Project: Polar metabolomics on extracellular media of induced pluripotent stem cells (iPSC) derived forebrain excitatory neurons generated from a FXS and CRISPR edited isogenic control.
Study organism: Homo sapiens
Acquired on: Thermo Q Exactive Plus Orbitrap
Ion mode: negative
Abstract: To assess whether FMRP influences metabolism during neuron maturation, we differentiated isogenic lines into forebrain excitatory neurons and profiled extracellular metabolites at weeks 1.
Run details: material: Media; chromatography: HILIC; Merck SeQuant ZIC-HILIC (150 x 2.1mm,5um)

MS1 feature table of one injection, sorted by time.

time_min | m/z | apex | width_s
12.81 | 232.084 | 7.3e4 | 10
12.81 | 165.041 | 7.1e4 | 13
12.81 | 119.035 | 6.8e4 | 10
12.81 | 240.089 | 6.7e4 | 10
12.81 | 219.088 | 6.5e4 | 27
12.81 | 126.030 | 6.2e4 | 19
12.81 | 230.068 | 6.0e4 | 3
12.81 | 115.050 | 6.0e4 | 22
12.81 | 224.094 | 5.9e4 | 22
12.81 | 269.116 | 5.3e4 | 3
12.81 | 267.100 | 5.3e4 | 25
12.81 | 252.100 | 5.2e4 | 4
12.81 | 246.100 | 5.1e4 | 10
12.81 | 251.105 | 4.9e4 | 10
12.81 | 227.105 | 4.9e4 | 4
12.81 | 168.041 | 4.9e4 | 22
12.81 | 257.116 | 4.8e4 | 23
12.81 | 221.104 | 4.8e4 | 3
12.81 | 258.100 | 4.5e4 | 4
12.81 | 186.041 | 4.5e4 | 13
12.81 | 126.019 | 4.5e4 | 51
12.81 | 226.109 | 4.2e4 | 9
12.81 | 239.068 | 4.2e4 | 22
12.81 | 242.068 | 4.0e4 | 6
12.81 | 222.078 | 4.0e4 | 17
12.81 | 155.045 | 3.9e4 | 10
12.81 | 294.111 | 3.8e4 | 4
12.81 | 259.095 | 3.7e4 | 6
12.81 | 231.100 | 3.6e4 | 7
12.81 | 254.105 | 3.5e4 | 23
12.81 | 123.066 | 3.5e4 | 9
12.81 | 227.093 | 3.4e4 | 12
12.81 | 234.100 | 3.4e4 | 9
12.81 | 250.085 | 3.3e4 | 9
12.81 | 278.116 | 3.2e4 | 9
12.83 | 203.088 | 1.1e5 | 27
12.83 | 160.892 | 4.5e4 | 87
12.85 | 147.030 | 1.3e5 | 33
12.85 | 134.071 | 1.1e5 | 14
12.85 | 191.093 | 9.2e4 | 56
12.85 | 169.051 | 8.2e4 | 26
12.85 | 226.073 | 7.7e4 | 12
12.85 | 115.014 | 6.4e4 | 14
12.85 | 115.029 | 5.2e4 | 38
12.85 | 77.968 | 3.4e4 | 12
12.85 | 238.085 | 3.3e4 | 17
12.86 | 249.089 | 3.4e4 | 25
12.88 | 82.040 | 3.2e5 | 48
12.88 | 124.051 | 3.2e5 | 32
12.88 | 189.078 | 3.2e5 | 43
12.88 | 93.008 | 3.1e5 | 42
12.88 | 111.019 | 3.0e5 | 374
12.88 | 160.051 | 2.9e5 | 35
12.88 | 110.035 | 2.9e5 | 45
12.88 | 202.073 | 2.8e5 | 26
12.88 | 149.046 | 2.7e5 | 14
12.88 | 126.055 | 2.7e5 | 72
12.88 | 161.046 | 2.5e5 | 13
12.88 | 125.035 | 2.5e5 | 20
12.88 | 137.035 | 2.3e5 | 33
12.88 | 144.056 | 2.3e5 | 45
12.88 | 177.077 | 2.3e5 | 33
12.88 | 198.078 | 2.2e5 | 45
12.88 | 158.046 | 2.0e5 | 13
12.88 | 164.046 | 1.9e5 | 23
12.88 | 173.083 | 1.9e5 | 36
12.88 | 152.046 | 1.8e5 | 13
12.88 | 216.089 | 1.7e5 | 49
12.88 | 201.078 | 1.7e5 | 13
12.88 | 166.061 | 1.7e5 | 26
12.88 | 117.020 | 1.6e5 | 6
12.88 | 210.078 | 1.5e5 | 26
12.88 | 120.019 | 1.5e5 | 13
12.88 | 94.003 | 1.5e5 | 19
12.88 | 174.067 | 1.4e5 | 33
12.88 | 135.030 | 1.4e5 | 30
12.88 | 139.050 | 1.4e5 | 25
12.88 | 161.082 | 1.4e5 | 35
12.88 | 108.038 | 1.4e5 | 45
12.88 | 178.061 | 1.3e5 | 26
12.88 | 183.067 | 1.3e5 | 79
12.88 | 196.062 | 1.3e5 | 35
12.88 | 158.035 | 1.2e5 | 22
12.88 | 160.062 | 1.2e5 | 29
12.88 | 119.060 | 1.1e5 | 33
12.88 | 135.067 | 1.1e5 | 13
12.88 | 200.057 | 1.1e5 | 43
12.88 | 140.046 | 1.0e5 | 29
12.88 | 158.071 | 1.0e5 | 13
12.88 | 151.062 | 1.0e5 | 25
12.88 | 193.072 | 1.0e5 | 56
12.88 | 176.046 | 9.7e4 | 45
12.88 | 155.035 | 9.6e4 | 35
12.88 | 199.062 | 9.4e4 | 26
12.88 | 151.050 | 9.2e4 | 36
12.88 | 203.093 | 9.1e4 | 25
12.88 | 172.051 | 8.8e4 | 12
12.88 | 135.019 | 8.7e4 | 33
12.88 | 142.040 | 8.3e4 | 33
12.88 | 243.100 | 8.3e4 | 19
12.88 | 162.030 | 8.2e4 | 78
12.88 | 76.003 | 8.1e4 | 20
12.88 | 177.041 | 8.0e4 | 36
12.88 | 218.068 | 7.7e4 | 13
12.88 | 176.057 | 7.6e4 | 35
12.88 | 217.073 | 7.5e4 | 33
12.88 | 79.029 | 7.5e4 | 22
12.88 | 176.082 | 7.3e4 | 27
12.88 | 182.046 | 7.1e4 | 22
12.88 | 242.105 | 7.0e4 | 12
12.88 | 174.041 | 6.2e4 | 10
12.88 | 180.077 | 5.9e4 | 52
12.88 | 215.093 | 5.8e4 | 20
12.88 | 123.030 | 5.8e4 | 16
12.88 | 188.093 | 5.7e4 | 35
12.88 | 189.041 | 5.7e4 | 23
12.88 | 144.019 | 5.7e4 | 14
12.88 | 218.104 | 5.6e4 | 10
12.88 | 84.019 | 5.5e4 | 9
12.88 | 153.030 | 5.5e4 | 36
12.88 | 197.083 | 5.3e4 | 12
12.88 | 117.045 | 5.2e4 | 25
12.88 | 187.073 | 5.2e4 | 16
12.88 | 220.084 | 5.0e4 | 12
12.88 | 178.073 | 4.7e4 | 7
12.88 | 215.068 | 4.6e4 | 12
12.88 | 100.003 | 4.6e4 | 23
12.88 | 217.084 | 4.4e4 | 6
12.88 | 141.066 | 4.3e4 | 49
12.88 | 187.098 | 4.1e4 | 26
12.88 | 192.077 | 4.1e4 | 13
12.88 | 282.111 | 4.1e4 | 14
12.88 | 153.066 | 4.1e4 | 6
12.88 | 201.089 | 4.1e4 | 13
12.88 | 137.054 | 4.0e4 | 9
12.88 | 266.116 | 3.9e4 | 18
12.88 | 156.066 | 3.9e4 | 40
12.88 | 106.036 | 3.8e4 | 6
12.88 | 182.056 | 3.8e4 | 9
12.88 | 72.008 | 3.7e4 | 85
12.88 | 271.095 | 3.6e4 | 9
12.88 | 174.030 | 3.5e4 | 7
12.88 | 164.057 | 3.5e4 | 9
12.88 | 215.057 | 3.5e4 | 9
12.88 | 188.082 | 3.2e4 | 12
12.90 | 94.040 | 5.6e4 | 6
12.93 | 229.073 | 3.3e4 | 42
12.95 | 123.901 | 1.3e5 | 104
12.95 | 148.961 | 3.2e4 | 7
12.97 | 228.932 | 3.6e4 | 26
13.00 | 178.062 | 6.9e4 | 7
13.02 | 180.957 | 4.2e4 | 22
13.02 | 196.903 | 3.6e4 | 42
13.05 | 223.073 | 5.4e4 | 6
13.05 | 126.030 | 4.9e4 | 19
13.05 | 158.054 | 4.6e4 | 6
13.05 | 238.073 | 4.5e4 | 33
13.05 | 108.032 | 4.4e4 | 10
13.05 | 227.068 | 4.2e4 | 4
13.05 | 155.045 | 3.8e4 | 7
13.05 | 217.084 | 3.8e4 | 6
13.05 | 197.083 | 3.8e4 | 10
13.05 | 149.082 | 3.5e4 | 6
13.07 | 159.893 | 3.4e4 | 62
13.12 | 172.957 | 3.0e5 | 84
13.12 | 235.079 | 1.3e5 | 33
13.12 | 341.192 | 6.4e4 | 23
13.12 | 125.899 | 3.6e4 | 10
13.14 | 193.035 | 1.5e5 | 35
13.14 | 165.018 | 3.8e4 | 32
13.17 | 125.899 | 3.8e4 | 6
13.17 | 173.957 | 3.7e4 | 51
13.17 | 173.096 | 3.4e4 | 6
13.19 | 258.082 | 1.9e5 | 20
13.21 | 179.124 | 1.3e5 | 25
13.21 | 117.020 | 8.7e4 | 16
13.21 | 347.216 | 8.3e4 | 13
13.21 | 239.040 | 4.3e4 | 29
13.21 | 565.294 | 3.7e4 | 15
13.24 | 156.077 | 1.8e5 | 23
13.24 | 174.101 | 9.6e4 | 23
13.24 | 293.063 | 9.2e4 | 27
13.24 | 391.180 | 7.4e4 | 21
13.24 | 253.077 | 5.5e4 | 31
13.24 | 167.107 | 3.8e4 | 29
13.24 | 172.070 | 3.5e4 | 23
13.26 | 178.059 | 1.6e5 | 29
13.26 | 213.084 | 6.7e4 | 29
13.26 | 107.933 | 5.7e4 | 85
13.26 | 384.193 | 5.1e4 | 19
13.26 | 103.039 | 3.9e4 | 29
13.27 | 521.328 | 6.1e4 | 13
13.27 | 385.163 | 3.5e4 | 20
13.29 | 263.125 | 1.9e5 | 26
13.29 | 154.946 | 1.3e5 | 81
13.29 | 229.062 | 9.2e4 | 30
13.29 | 125.899 | 4.7e4 | 6
13.29 | 316.115 | 4.1e4 | 16
13.29 | 350.156 | 3.5e4 | 18
13.29 | 341.109 | 3.5e4 | 25
13.31 | 110.071 | 4.1e4 | 55
13.33 | 301.051 | 5.7e4 | 36
13.33 | 269.055 | 3.8e4 | 32
13.33 | 295.034 | 3.5e4 | 27
13.38 | 151.039 | 3.8e4 | 46
13.41 | 105.935 | 1.0e5 | 110
13.41 | 125.899 | 4.0e4 | 6
13.41 | 213.186 | 3.7e4 | 71
13.43 | 128.034 | 2.1e5 | 151
13.45 | 134.071 | 1.0e5 | 12
13.45 | 117.020 | 8.9e4 | 14
13.45 | 158.054 | 4.6e4 | 6
13.45 | 114.935 | 4.5e4 | 97
13.45 | 197.057 | 4.3e4 | 12
13.45 | 149.054 | 4.2e4 | 17
13.45 | 123.038 | 4.1e4 | 14
13.45 | 84.019 | 4.0e4 | 6
13.45 | 126.030 | 4.0e4 | 7
13.45 | 144.019 | 3.8e4 | 9
13.45 | 94.040 | 3.7e4 | 6
13.45 | 153.066 | 3.6e4 | 28
13.45 | 201.089 | 3.6e4 | 10
13.45 | 135.038 | 3.6e4 | 13
13.45 | 215.057 | 3.3e4 | 7
13.45 | 160.070 | 3.2e4 | 12
13.48 | 218.068 | 4.7e4 | 10
13.50 | 96.968 | 2.8e5 | 123
13.53 | 71.013 | 3.7e4 | 55
13.60 | 104.024 | 5.8e4 | 12
13.60 | 76.003 | 5.2e4 | 10
13.60 | 84.019 | 4.2e4 | 9
13.60 | 220.101 | 4.2e4 | 17
13.60 | 227.105 | 3.8e4 | 12
13.60 | 97.003 | 3.8e4 | 9
13.60 | 165.018 | 3.2e4 | 35
13.62 | 126.935 | 2.9e5 | 7
13.62 | 117.019 | 1.3e5 | 7
13.62 | 94.003 | 1.1e5 | 7
13.62 | 217.073 | 5.4e4 | 7
13.62 | 190.062 | 5.3e4 | 6
13.62 | 153.030 | 4.6e4 | 32
13.62 | 220.084 | 4.5e4 | 7
13.62 | 123.030 | 4.1e4 | 9
13.62 | 182.056 | 4.1e4 | 26
13.62 | 126.019 | 3.6e4 | 20
13.62 | 197.083 | 3.5e4 | 6
13.62 | 96.959 | 3.3e4 | 22
13.62 | 126.030 | 3.3e4 | 10
13.62 | 135.038 | 3.3e4 | 6
13.67 | 125.899 | 3.8e4 | 6
13.72 | 103.039 | 3.9e4 | 33
13.74 | 117.019 | 1.6e5 | 6
13.74 | 237.089 | 9.6e4 | 3
13.74 | 232.084 | 7.9e4 | 3
13.74 | 229.084 | 7.1e4 | 3
13.74 | 94.040 | 6.0e4 | 17
13.74 | 112.936 | 5.9e4 | 13
13.74 | 117.045 | 5.7e4 | 16
13.74 | 115.029 | 5.4e4 | 10
13.74 | 220.084 | 5.3e4 | 4
13.74 | 119.035 | 4.7e4 | 36
13.74 | 141.066 | 4.4e4 | 30
13.74 | 155.045 | 4.1e4 | 14
13.74 | 168.041 | 3.9e4 | 14
13.74 | 222.078 | 3.8e4 | 3
13.74 | 134.054 | 3.7e4 | 10
13.74 | 83.013 | 3.5e4 | 22
13.79 | 158.943 | 3.8e4 | 48
13.82 | 117.019 | 1.0e5 | 6
13.84 | 164.939 | 3.3e4 | 30
13.89 | 117.020 | 8.6e4 | 6
13.89 | 118.004 | 5.2e4 | 12
13.89 | 115.050 | 3.4e4 | 15
13.89 | 168.041 | 3.3e4 | 6
13.91 | 121.028 | 2.1e5 | 177
13.91 | 215.068 | 4.1e4 | 20
13.91 | 76.990 | 3.5e4 | 20
13.94 | 182.047 | 5.3e4 | 12
13.94 | 122.071 | 3.8e4 | 25
13.94 | 158.054 | 3.7e4 | 17
13.94 | 197.083 | 3.6e4 | 10
13.96 | 144.019 | 4.6e4 | 12
13.96 | 144.066 | 4.1e4 | 191
13.96 | 201.089 | 3.9e4 | 6
13.96 | 164.065 | 3.7e4 | 20
14.03 | 98.023 | 2.3e5 | 13
14.03 | 117.019 | 9.0e4 | 6
14.03 | 152.926 | 4.0e4 | 38
14.03 | 76.003 | 3.8e4 | 15
14.03 | 164.057 | 3.6e4 | 6
14.03 | 119.035 | 3.3e4 | 12
14.03 | 206.068 | 3.3e4 | 7
14.06 | 117.055 | 3.9e4 | 49
14.08 | 80.964 | 3.3e5 | 67
14.08 | 117.020 | 9.7e4 | 4
14.11 | 118.050 | 1.5e5 | 129
14.11 | 226.073 | 8.1e4 | 4
14.11 | 253.084 | 5.9e4 | 7
14.11 | 224.094 | 5.9e4 | 4
14.11 | 144.019 | 5.7e4 | 6
14.11 | 215.093 | 5.6e4 | 20
14.11 | 117.045 | 5.1e4 | 4
14.11 | 197.083 | 4.4e4 | 7
14.11 | 227.068 | 3.7e4 | 16
14.11 | 227.105 | 3.7e4 | 3
14.11 | 215.057 | 3.6e4 | 13
14.11 | 259.095 | 3.4e4 | 4
14.11 | 163.050 | 3.3e4 | 12
14.13 | 176.941 | 4.2e4 | 86
14.18 | 140.977 | 3.5e4 | 9
14.20 | 117.020 | 8.2e4 | 6
14.20 | 165.019 | 3.6e4 | 30
14.20 | 224.916 | 3.4e4 | 10
14.25 | 243.100 | 8.0e4 | 3
14.25 | 149.054 | 6.6e4 | 54
14.25 | 227.105 | 4.5e4 | 9
14.25 | 149.082 | 4.4e4 | 7
14.25 | 93.045 | 4.3e4 | 41
14.25 | 227.068 | 4.1e4 | 23
14.25 | 71.013 | 3.5e4 | 16
14.25 | 234.100 | 3.4e4 | 15
14.25 | 96.959 | 3.3e4 | 25
14.30 | 126.935 | 3.3e5 | 6
14.30 | 220.084 | 4.3e4 | 9
14.30 | 188.046 | 3.9e4 | 7
14.30 | 94.037 | 3.8e4 | 86
14.30 | 256.084 | 3.4e4 | 22
14.32 | 108.019 | 3.1e5 | 48
14.32 | 152.046 | 1.6e5 | 35
14.32 | 214.073 | 1.6e5 | 30
14.32 | 184.062 | 1.6e5 | 30
14.32 | 117.020 | 1.6e5 | 13
14.32 | 135.055 | 1.4e5 | 97
14.32 | 188.057 | 1.4e5 | 28
14.32 | 94.003 | 1.3e5 | 26
14.32 | 147.030 | 1.2e5 | 30
14.32 | 178.062 | 1.1e5 | 36
14.32 | 176.046 | 8.6e4 | 62
14.32 | 143.035 | 8.6e4 | 30
14.32 | 142.040 | 8.2e4 | 30
14.32 | 199.073 | 7.3e4 | 35
14.32 | 110.043 | 7.1e4 | 65
14.32 | 219.088 | 6.6e4 | 30
14.32 | 79.029 | 6.2e4 | 20
14.32 | 84.019 | 6.1e4 | 15
14.32 | 123.030 | 5.8e4 | 39
14.32 | 189.041 | 5.8e4 | 19
14.32 | 153.030 | 5.6e4 | 19
14.32 | 146.046 | 5.6e4 | 32
14.32 | 115.029 | 5.6e4 | 26
14.32 | 158.054 | 5.3e4 | 28
14.32 | 115.014 | 5.1e4 | 16
14.32 | 188.093 | 5.1e4 | 33
14.32 | 172.070 | 5.1e4 | 30
14.32 | 215.093 | 4.9e4 | 28
14.32 | 144.019 | 4.8e4 | 10
14.32 | 97.003 | 4.7e4 | 16
14.32 | 164.065 | 4.5e4 | 17
14.32 | 126.019 | 4.4e4 | 28
14.32 | 186.067 | 4.2e4 | 26
14.32 | 285.111 | 4.1e4 | 6
14.32 | 155.045 | 4.1e4 | 32
14.32 | 192.077 | 4.0e4 | 26
14.32 | 201.089 | 3.6e4 | 23
14.32 | 109.003 | 3.5e4 | 6
14.32 | 221.068 | 3.5e4 | 10
14.32 | 254.105 | 3.5e4 | 9
14.32 | 164.057 | 3.4e4 | 9
14.32 | 160.892 | 3.4e4 | 10
14.35 | 104.024 | 6.4e4 | 32
14.35 | 76.003 | 6.0e4 | 15
14.35 | 100.003 | 5.6e4 | 38
14.35 | 192.919 | 4.6e4 | 74
14.35 | 95.060 | 4.1e4 | 30
14.40 | 140.046 | 8.9e4 | 55
14.42 | 158.035 | 1.0e5 | 36
14.42 | 212.057 | 5.9e4 | 30
14.42 | 112.050 | 5.6e4 | 61
14.42 | 163.050 | 4.4e4 | 32
14.42 | 206.068 | 4.1e4 | 23
14.42 | 215.068 | 3.8e4 | 26
14.42 | 140.977 | 3.5e4 | 7
14.42 | 119.043 | 3.4e4 | 12
14.42 | 231.100 | 3.3e4 | 17
14.42 | 181.051 | 3.3e4 | 7
14.45 | 229.073 | 3.6e4 | 32
14.47 | 165.074 | 4.6e4 | 138
14.52 | 74.992 | 1.6e5 | 117
14.52 | 134.071 | 9.3e4 | 30
14.52 | 141.030 | 4.4e4 | 32
14.52 | 72.008 | 3.9e4 | 81
14.52 | 273.884 | 3.6e4 | 9
14.52 | 176.065 | 3.4e4 | 13
14.54 | 117.020 | 1.4e5 | 10
14.54 | 108.032 | 4.9e4 | 29
14.54 | 136.014 | 4.2e4 | 15
14.54 | 127.014 | 3.5e4 | 22
14.57 | 121.028 | 2.2e5 | 35
14.57 | 162.030 | 7.8e4 | 35
14.57 | 217.073 | 7.2e4 | 55
